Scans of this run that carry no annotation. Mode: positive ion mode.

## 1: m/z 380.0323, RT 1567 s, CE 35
311.9124 → 100

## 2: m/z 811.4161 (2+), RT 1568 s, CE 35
1223.5862 → 5
1222.5222 → 8
1221.5569 → 4
1166.5615 → 5
1165.5143 → 18
1164.5366 → 10
1066.4471 → 7
1065.4164 → 4
995.4202 → 4
994.4036 → 3
793.6302 → 12
788.4805 → 29
737.4739 → 32
736.8027 → 100
728.1364 → 6
722.9494 → 18
680.9599 → 15
680.2582 → 44
666.4025 → 13

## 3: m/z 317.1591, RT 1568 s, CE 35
301.9697 → 5
299.0852 → 100
281.0171 → 5
271.2282 → 5
229.0731 → 42
215.1646 → 46
210.9873 → 9
197.1068 → 12
180.1253 → 19
179.1744 → 23
178.1986 → 16
176.9719 → 12
169.0653 → 7
155.0495 → 16
127.1255 → 20
109.1119 → 18
97.0373 → 4

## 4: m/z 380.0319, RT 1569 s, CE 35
311.9250 → 100

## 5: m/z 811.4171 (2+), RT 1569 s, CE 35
1222.5581 → 8
1221.4948 → 4
1166.5240 → 6
1165.5612 → 17
1164.6080 → 10
1066.4783 → 8
1065.5049 → 5
995.4206 → 4
801.8017 → 3
793.6851 → 10
788.5087 → 24
737.4752 → 29
736.7686 → 100
728.5396 → 4
722.9771 → 15
680.9944 → 15
680.2436 → 51
666.5178 → 13
665.8123 → 4
308.2318 → 4

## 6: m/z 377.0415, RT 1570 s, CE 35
308.9938 → 100
307.9842 → 32

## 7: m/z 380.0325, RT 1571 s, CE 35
311.9567 → 100

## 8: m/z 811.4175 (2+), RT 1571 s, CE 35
1222.5737 → 7
1166.5189 → 6
1165.5553 → 16
1164.5837 → 7
1066.4006 → 5
1065.3757 → 4
802.1543 → 4
793.6419 → 9
788.5103 → 21
738.0092 → 4
737.0295 → 100
736.4072 → 13
723.4119 → 7
722.7752 → 8
681.3642 → 4
680.4029 → 61
666.2529 → 12

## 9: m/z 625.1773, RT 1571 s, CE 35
607.2376 → 4
493.1612 → 100
331.1700 → 12

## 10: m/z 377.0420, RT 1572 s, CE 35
309.0165 → 100
307.9741 → 30

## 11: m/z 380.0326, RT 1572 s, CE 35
311.9323 → 100

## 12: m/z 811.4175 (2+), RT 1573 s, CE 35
1222.5522 → 7
1221.6270 → 4
1166.5273 → 5
1165.5405 → 20
1164.5302 → 7
1066.5012 → 8
1065.4702 → 6
994.5571 → 3
802.1418 → 6
794.2469 → 4
793.5290 → 8
788.5262 → 24
737.4650 → 36
736.7850 → 100
727.8869 → 4
723.6289 → 5
722.8842 → 10
680.5912 → 43
679.9496 → 12
666.4130 → 15

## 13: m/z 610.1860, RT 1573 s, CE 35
592.2734 → 5
578.2687 → 20
577.2601 → 19
449.1965 → 54
448.1899 → 100
437.1385 → 6
436.1923 → 14
398.2181 → 53
397.2420 → 94
369.3175 → 5
368.1927 → 12
366.2365 → 8
365.2064 → 12
236.1774 → 8
224.2025 → 4
196.1129 → 3
195.2090 → 16
174.1084 → 3

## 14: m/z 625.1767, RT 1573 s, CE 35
607.2314 → 6
493.1070 → 100
331.1609 → 12

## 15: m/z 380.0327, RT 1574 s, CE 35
311.9384 → 100

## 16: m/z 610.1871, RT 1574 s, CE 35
593.2335 → 4
592.2059 → 7
578.3344 → 41
577.3034 → 14
561.2741 → 4
449.2896 → 82
448.2254 → 100
437.1607 → 13
436.1772 → 14
398.2211 → 85
397.2307 → 100
369.3325 → 9
368.2241 → 10
366.2676 → 14
365.2043 → 13
316.1450 → 10
315.2265 → 8
237.1645 → 3
236.1899 → 13
196.1445 → 7
195.0286 → 19

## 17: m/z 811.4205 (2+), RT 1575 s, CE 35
1222.5459 → 6
1166.4994 → 5
1165.4645 → 13
1164.5021 → 7
1066.5055 → 6
1065.4766 → 4
794.5606 → 3
793.6668 → 8
789.0846 → 5
788.3651 → 12
737.8803 → 6
736.9415 → 100
728.2021 → 5
723.4917 → 4
722.8179 → 13
681.0638 → 15
680.2724 → 37
666.9094 → 5
666.2482 → 10

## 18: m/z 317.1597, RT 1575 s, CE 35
302.1210 → 3
299.1700 → 100
229.2043 → 48
215.1525 → 40
211.0761 → 8
198.2088 → 3
196.9572 → 13
180.1905 → 7
179.0116 → 9
178.0930 → 5
177.0996 → 3
169.1559 → 5
155.1639 → 19
127.1251 → 22
109.0618 → 21
97.0288 → 5

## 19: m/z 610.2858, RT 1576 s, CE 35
593.3524 → 4
592.3438 → 4
578.3986 → 37
577.3566 → 3
478.0021 → 3
449.2344 → 92
448.2145 → 55
437.1934 → 12
436.1324 → 9
435.3077 → 3
398.2678 → 100
397.2275 → 48
369.1649 → 11
368.1766 → 7
366.3201 → 11
365.3146 → 7
316.1829 → 18
315.0886 → 10
237.2055 → 5
236.2039 → 9
196.1897 → 7
195.1112 → 17

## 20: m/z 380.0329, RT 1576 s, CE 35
311.9283 → 100

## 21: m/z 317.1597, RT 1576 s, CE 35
302.1727 → 3
299.1157 → 100
229.1358 → 60
215.1612 → 48
210.9550 → 11
196.9510 → 18
179.9858 → 3
179.1845 → 6
177.0844 → 9
169.0631 → 7
167.1006 → 4
155.1183 → 20
127.0658 → 28
109.1109 → 26
97.1094 → 3

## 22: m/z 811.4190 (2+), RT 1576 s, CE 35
1222.4807 → 8
1221.5248 → 4
1166.5123 → 7
1165.4719 → 18
1164.5071 → 9
1066.4415 → 7
1065.3630 → 6
995.5923 → 3
794.0185 → 8
793.3118 → 4
788.5453 → 23
737.4792 → 33
736.7637 → 100
728.6653 → 4
728.0136 → 3
722.9645 → 17
681.0015 → 14
680.2354 → 53
666.6071 → 10
665.9256 → 6

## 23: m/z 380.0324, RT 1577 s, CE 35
311.9233 → 100

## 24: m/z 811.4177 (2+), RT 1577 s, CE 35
1223.6488 → 4
1222.5100 → 9
1221.4967 → 4
1166.6296 → 4
1165.5740 → 20
1164.5898 → 11
1066.4701 → 8
1065.4497 → 5
995.5845 → 4
802.2449 → 4
794.2225 → 4
793.3694 → 5
788.5198 → 26
737.5090 → 35
736.7562 → 100
728.4966 → 4
723.4313 → 6
722.7578 → 11
681.4398 → 5
680.4018 → 62
666.3610 → 17

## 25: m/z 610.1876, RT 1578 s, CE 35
592.3757 → 6
578.3806 → 27
577.3362 → 15
449.2268 → 78
448.1912 → 100
437.1383 → 10
436.1300 → 14
435.2192 → 6
434.2939 → 4
398.2070 → 84
397.2172 → 91
369.3561 → 9
368.1924 → 13
366.3110 → 11
365.2119 → 14
337.1772 → 3
316.2999 → 4
237.1605 → 4
236.1114 → 9
196.1740 → 5
195.1784 → 21

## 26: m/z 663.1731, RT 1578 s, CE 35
646.8035 → 9
645.1862 → 100
644.3839 → 18
631.2018 → 51
619.3064 → 13
613.0560 → 30
607.3292 → 12
590.5143 → 8
551.4250 → 18
531.3117 → 14
516.9373 → 21
501.3297 → 11
500.5826 → 24
499.2121 → 29
498.4933 → 18
491.1525 → 11
483.1744 → 74
481.3306 → 12
454.4695 → 9
448.2049 → 12
437.4484 → 9
337.0955 → 18
321.0433 → 25
318.9698 → 17
309.3034 → 16
303.1992 → 24
285.2618 → 8
283.1929 → 17

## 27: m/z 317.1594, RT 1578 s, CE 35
308.2256 → 5
302.0961 → 8
299.1424 → 100
289.1513 → 3
281.2363 → 3
271.2199 → 6
229.1946 → 53
215.1618 → 50
210.9007 → 17
196.9830 → 18
180.0060 → 5
169.0986 → 10
155.0031 → 22
127.0321 → 25
109.0547 → 22
97.0853 → 5

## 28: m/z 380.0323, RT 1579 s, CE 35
311.9124 → 100

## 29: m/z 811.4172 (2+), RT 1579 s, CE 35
1223.5942 → 3
1222.5891 → 7
1221.7762 → 5
1166.4606 → 6
1165.4739 → 18
1164.4884 → 7
1066.4579 → 10
1065.3882 → 5
995.3801 → 4
994.3904 → 4
802.2352 → 4
793.6918 → 14
789.0541 → 9
788.2998 → 18
737.4669 → 36
736.7435 → 100
728.1572 → 5
723.4070 → 4
722.7642 → 12
680.9506 → 20
680.2022 → 49
666.4167 → 17

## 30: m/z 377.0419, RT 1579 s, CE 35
308.9681 → 100
307.9716 → 28

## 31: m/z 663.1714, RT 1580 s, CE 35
645.2250 → 100
644.3699 → 20
635.6264 → 19
633.2784 → 11
631.1722 → 37
613.5427 → 8
607.3829 → 17
605.2559 → 7
586.2174 → 6
581.8964 → 7
572.0101 → 9
545.3155 → 8
531.1556 → 10
522.2982 → 9
521.1046 → 8
500.9681 → 9
499.2702 → 31
498.6559 → 8
488.4357 → 8
483.1404 → 56
481.9581 → 14
454.4263 → 8
361.2406 → 8
337.2098 → 9
325.1512 → 11
321.2120 → 23
319.0762 → 22
303.0541 → 22

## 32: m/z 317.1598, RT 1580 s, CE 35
308.0680 → 4
302.1903 → 6
299.1551 → 100
281.0852 → 3
271.1162 → 6
256.7201 → 3
243.0909 → 3
229.0860 → 49
215.0529 → 53
211.1700 → 8
197.1530 → 21
169.0513 → 4
155.0734 → 18
127.0956 → 25
109.0568 → 23

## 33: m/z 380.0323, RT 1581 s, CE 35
311.9185 → 100

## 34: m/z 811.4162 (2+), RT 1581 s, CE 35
1222.4795 → 9
1166.6023 → 7
1165.5229 → 21
1164.4434 → 7
1067.4825 → 3
1066.5173 → 9
1065.5376 → 3
995.4407 → 5
802.2004 → 5
793.6596 → 14
788.9670 → 6
788.3060 → 19
738.0437 → 4
737.3911 → 24
736.7503 → 100
728.3694 → 4
727.7442 → 4
723.4793 → 5
722.8126 → 14
680.9640 → 18
680.2132 → 55
666.8151 → 4
666.1675 → 13

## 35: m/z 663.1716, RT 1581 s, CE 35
655.0002 → 4
647.8690 → 4
645.0897 → 100
644.4178 → 26
631.4422 → 14
607.2521 → 9
603.0468 → 19
598.4035 → 6
587.4259 → 13
551.2469 → 4
531.2420 → 4
510.3542 → 11
503.4116 → 4
500.9692 → 18
499.3856 → 26
498.7067 → 20
488.2535 → 4
483.0549 → 51
479.2170 → 9
477.0794 → 5
467.4930 → 6
437.5023 → 6
389.3575 → 4
355.2289 → 5
325.2350 → 6
321.1179 → 21
319.2809 → 7
303.1208 → 44

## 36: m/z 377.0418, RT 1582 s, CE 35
309.1188 → 100
308.1471 → 36

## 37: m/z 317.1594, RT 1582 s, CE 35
303.1538 → 4
299.1105 → 100
229.1262 → 36
215.1094 → 45
210.9142 → 6
197.0766 → 10
168.8638 → 5
155.1190 → 18
127.1370 → 17
109.0915 → 13

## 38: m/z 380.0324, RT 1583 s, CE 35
311.9620 → 100

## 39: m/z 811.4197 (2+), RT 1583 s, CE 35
1222.4504 → 10
1166.5530 → 4
1165.5603 → 15
1164.5500 → 8
1066.4818 → 6
1065.4902 → 4
802.0567 → 3
793.7823 → 8
793.1647 → 4
788.9471 → 6
788.3148 → 13
737.9124 → 4
736.8616 → 100
728.6027 → 3
723.0270 → 13
680.9827 → 14
680.2099 → 40
666.2380 → 12

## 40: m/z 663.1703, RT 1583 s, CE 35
646.3541 → 9
645.2750 → 90
644.6589 → 56
630.9539 → 13
613.5312 → 18
574.6987 → 7
551.5712 → 9
543.1087 → 10
535.1017 → 7
499.2712 → 45
498.5113 → 7
483.1470 → 100
464.8859 → 7
461.9167 → 6
378.9716 → 13
333.2386 → 6
325.0308 → 6
320.9811 → 33
319.0784 → 14
309.0467 → 10
303.1880 → 36
299.7206 → 10
298.9449 → 10
283.2840 → 6
275.1598 → 8
240.1981 → 9
239.2359 → 12
233.0420 → 6

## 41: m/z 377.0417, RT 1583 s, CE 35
309.0080 → 100
307.9744 → 30

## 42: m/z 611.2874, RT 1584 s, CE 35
594.3535 → 6
593.3275 → 7
579.3889 → 38
578.7451 → 12
450.2595 → 100
449.2720 → 64
448.2984 → 21
438.2274 → 16
437.1857 → 10
436.1265 → 8
399.3257 → 82
398.2451 → 64
397.2324 → 28
370.2745 → 8
369.2202 → 7
368.2198 → 8
367.3592 → 8
366.2509 → 9
365.1770 → 7
349.1471 → 4
337.3212 → 3
303.0660 → 6
237.2816 → 4
236.1250 → 6
197.1433 → 3
196.2039 → 13
195.0739 → 10
174.1484 → 3

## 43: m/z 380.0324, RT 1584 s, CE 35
311.9029 → 100

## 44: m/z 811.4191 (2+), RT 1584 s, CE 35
1222.5259 → 10
1221.5372 → 4
1166.5684 → 6
1165.5618 → 17
1164.6532 → 9
1066.5054 → 7
1065.4585 → 4
995.5081 → 3
802.1259 → 3
794.0587 → 9
793.3109 → 4
789.0468 → 13
788.3104 → 18
737.5558 → 26
736.8192 → 100
728.4167 → 5
727.7065 → 4
723.5938 → 4
722.8337 → 15
680.9820 → 17
680.2459 → 45
667.0098 → 5
666.2993 → 9

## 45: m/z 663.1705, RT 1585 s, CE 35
652.5096 → 4
645.5214 → 10
644.8406 → 100
639.2287 → 7
638.5656 → 4
635.6852 → 8
631.2156 → 33
620.1742 → 4
613.1301 → 4
607.1969 → 5
603.2098 → 11
591.1209 → 4
582.1074 → 5
569.5200 → 4
513.5624 → 4
509.1867 → 4
500.7323 → 7
499.0847 → 61
492.3611 → 10
483.0889 → 45
467.2690 → 4
466.5152 → 4
337.1072 → 15
324.1126 → 4
321.2309 → 17
319.1422 → 20
317.1733 → 5
303.1085 → 22

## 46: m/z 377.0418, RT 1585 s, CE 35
309.0190 → 100
308.0322 → 34

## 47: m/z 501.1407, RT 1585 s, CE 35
492.1022 → 4
483.2556 → 97
482.5679 → 100
464.9323 → 3
463.4804 → 4
441.3578 → 4
436.4537 → 4
435.3396 → 12
427.9869 → 5
423.4912 → 3
412.2611 → 8
409.4034 → 5
396.8938 → 6
392.0929 → 3
384.3547 → 4
373.3587 → 5
369.1843 → 3
358.4322 → 16
345.3268 → 3
325.2261 → 5
319.2843 → 5
311.3125 → 4
305.2060 → 3
176.0741 → 7

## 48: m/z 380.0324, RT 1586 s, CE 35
311.9308 → 100

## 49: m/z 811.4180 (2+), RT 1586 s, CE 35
1223.5667 → 4
1222.5641 → 7
1221.4272 → 4
1166.5613 → 6
1165.5082 → 21
1164.4342 → 7
1066.4988 → 6
1065.4569 → 4
995.4627 → 3
994.5195 → 3
793.5944 → 13
788.9890 → 6
788.3724 → 22
737.4702 → 42
736.7797 → 100
728.0526 → 9
723.7365 → 3
722.8115 → 13
680.9563 → 19
680.2545 → 62
666.9331 → 5
666.2632 → 19

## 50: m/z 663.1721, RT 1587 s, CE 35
645.3105 → 51
644.6518 → 18
635.3316 → 19
631.3066 → 23
621.3438 → 13
619.0508 → 11
616.7763 → 10
615.6157 → 12
613.4078 → 9
602.9998 → 8
589.5723 → 8
582.1870 → 19
553.2633 → 11
551.3249 → 36
501.3595 → 8
498.9467 → 85
483.1397 → 72
451.1519 → 8
439.2952 → 8
427.0745 → 8
361.0047 → 10
337.2190 → 15
321.1892 → 17
319.2748 → 8
303.2278 → 100
301.2097 → 23
283.2611 → 9
261.0618 → 14

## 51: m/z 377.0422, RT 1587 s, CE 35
308.9965 → 100
308.0100 → 30

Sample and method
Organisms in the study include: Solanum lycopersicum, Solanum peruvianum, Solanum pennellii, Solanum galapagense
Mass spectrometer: LTQ-FT (Thermo Fisher Scientific)
Sample: tissue: fruit; cultivar: LA0716; organism: Solanum pennellii
Title: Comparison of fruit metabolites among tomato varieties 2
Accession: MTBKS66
